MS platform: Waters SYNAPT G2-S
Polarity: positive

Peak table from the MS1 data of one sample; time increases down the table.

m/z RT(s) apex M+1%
164.129 473 2.9e3 -
585.434 473 2.8e3 -
259.099 473 2.8e3 -
252.145 473 2.7e3 -
437.314 473 2.4e3 -
929.667 473 2.1e3 -
341.305 476 1.1e4 -
667.605 476 5.6e3 -
529.370 476 3.8e3 -
262.113 476 3.7e3 -
475.325 476 3.6e3 -
696.437 476 3.2e3 -
443.303 476 3.1e3 -
533.385 476 3.0e3 -
601.875 476 2.9e3 -
327.230 476 2.9e3 -
153.103 476 2.7e3 -
321.131 476 2.6e3 -
540.447 476 2.6e3 -
137.108 476 2.5e3 -
980.593 476 2.4e3 -
491.373 476 2.3e3 -
813.570 479 4.2e3 -
472.321 479 3.2e3 -
455.339 479 3.1e3 -
266.161 479 3.0e3 -
648.438 479 2.4e3 -
129.103 479 2.3e3 -
794.603 483 1.6e4 -
199.004 483 6.9e3 -
149.108 483 3.7e3 -
683.925 483 3.3e3 -
563.411 483 3.2e3 -
541.404 483 2.8e3 -
667.413 483 2.8e3 -
431.392 483 2.8e3 -
673.484 483 2.7e3 -
585.428 483 2.5e3 -
494.565 483 2.5e3 -
876.660 483 2.4e3 -
224.128 483 2.4e3 -
677.454 486 7.0e3 54
661.481 486 4.3e3 -
426.218 486 3.3e3 -
118.123 486 2.9e3 -
577.368 486 2.7e3 -
349.184 486 2.6e3 -
242.284 486 2.6e3 -
277.105 486 2.6e3 -
616.958 486 2.5e3 -
1096.792 486 2.5e3 -
260.094 486 2.5e3 -
393.209 486 2.5e3 -
312.168 486 2.4e3 -
403.361 486 2.3e3 -
303.232 486 2.1e3 -
848.555 489 1.2e4 -
654.602 489 3.0e3 -
505.890 489 2.9e3 -
302.248 489 2.6e3 -
634.449 489 2.2e3 -
744.587 492 9.4e3 -
799.603 492 4.1e3 -
267.159 492 2.5e3 -
836.086 496 4.0e3 -
433.331 496 2.2e3 -
639.899 499 2.4e3 -
603.532 502 4.3e3 -
693.622 502 4.2e3 -
524.604 502 3.6e3 -
317.116 502 3.1e3 -
669.946 502 2.7e3 -
344.228 502 2.6e3 -
182.063 502 2.6e3 -
114.111 502 2.6e3 -
817.644 502 2.6e3 -
546.399 502 2.4e3 -
337.274 511 8.4e3 -
98.984 518 1.3e4 -
369.351 521 3.5e3 -
341.305 528 1.4e4 -
521.456 528 5.5e3 -
780.633 528 4.2e3 -
561.449 528 3.7e3 -
355.282 528 2.4e3 -
226.180 528 2.4e3 -
125.987 528 2.3e3 -
547.472 534 5.7e3 -
338.230 534 2.7e3 -
634.448 534 2.5e3 -
468.388 534 2.5e3 -
603.438 537 9.5e3 -
587.463 537 6.4e3 -
577.368 537 2.7e3 -
590.422 537 2.5e3 -
601.875 537 2.5e3 -
605.550 540 3.3e3 -
336.129 540 3.0e3 -
470.332 540 2.4e3 -
331.215 540 2.4e3 -
